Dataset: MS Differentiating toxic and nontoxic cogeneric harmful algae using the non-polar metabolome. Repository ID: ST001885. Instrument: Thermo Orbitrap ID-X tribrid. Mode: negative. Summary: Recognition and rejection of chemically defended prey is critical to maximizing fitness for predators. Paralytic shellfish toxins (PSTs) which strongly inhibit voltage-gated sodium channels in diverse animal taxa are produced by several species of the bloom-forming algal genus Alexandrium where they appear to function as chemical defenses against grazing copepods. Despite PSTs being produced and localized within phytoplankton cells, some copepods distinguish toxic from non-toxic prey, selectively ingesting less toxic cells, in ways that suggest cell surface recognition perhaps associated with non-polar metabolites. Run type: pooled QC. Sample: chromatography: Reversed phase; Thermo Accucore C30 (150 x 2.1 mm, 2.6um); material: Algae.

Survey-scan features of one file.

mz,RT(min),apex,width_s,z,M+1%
653.536,2.63,2.1e5,10,1,51
837.541,2.63,2.1e5,5,1,51
477.344,2.63,2.1e5,3,-,-
723.484,2.63,1.8e5,2,-,-
563.468,2.63,1.7e5,7,-,-
483.443,2.63,1.6e5,6,-,-
781.584,2.63,1.4e5,9,-,-
439.391,2.63,1.4e5,2,-,-
710.566,2.63,1.4e5,8,-,-
619.345,2.63,1.4e5,3,-,-
678.495,2.63,1.3e5,6,-,-
853.580,2.63,1.3e5,10,-,-
767.604,2.63,1.2e5,4,-,-
655.396,2.63,1.2e5,6,-,-
737.594,2.63,1.1e5,8,-,-
375.315,2.64,7.8e5,2,-,-
165.041,2.64,5.3e5,3,-,-
313.079,2.64,4.1e5,3,-,-
1905.051,2.64,3.8e5,5,-,-
387.097,2.64,2.5e5,2,-,-
356.158,2.64,2.5e5,2,-,-
239.060,2.64,2.4e5,4,-,-
156.981,2.64,2.4e5,3,-,-
377.312,2.64,2.3e5,2,-,-
231.932,2.64,2.0e5,7,-,-
562.414,2.64,1.9e5,3,-,-
761.488,2.64,1.8e5,3,-,-
735.578,2.64,1.8e5,8,-,-
159.979,2.64,1.7e5,3,-,-
677.536,2.64,1.6e5,10,-,-
314.078,2.64,1.6e5,3,-,-
911.586,2.64,1.5e5,3,-,-
668.482,2.64,1.2e5,5,-,-
895.554,2.65,5.0e5,4,1,48
1014.535,2.65,4.2e5,2,1,75
899.586,2.65,3.7e5,4,1,72
897.504,2.65,3.6e5,6,-,-
881.509,2.65,2.5e5,8,1,61
913.509,2.65,1.7e5,8,-,-
909.482,2.65,1.5e5,2,-,-
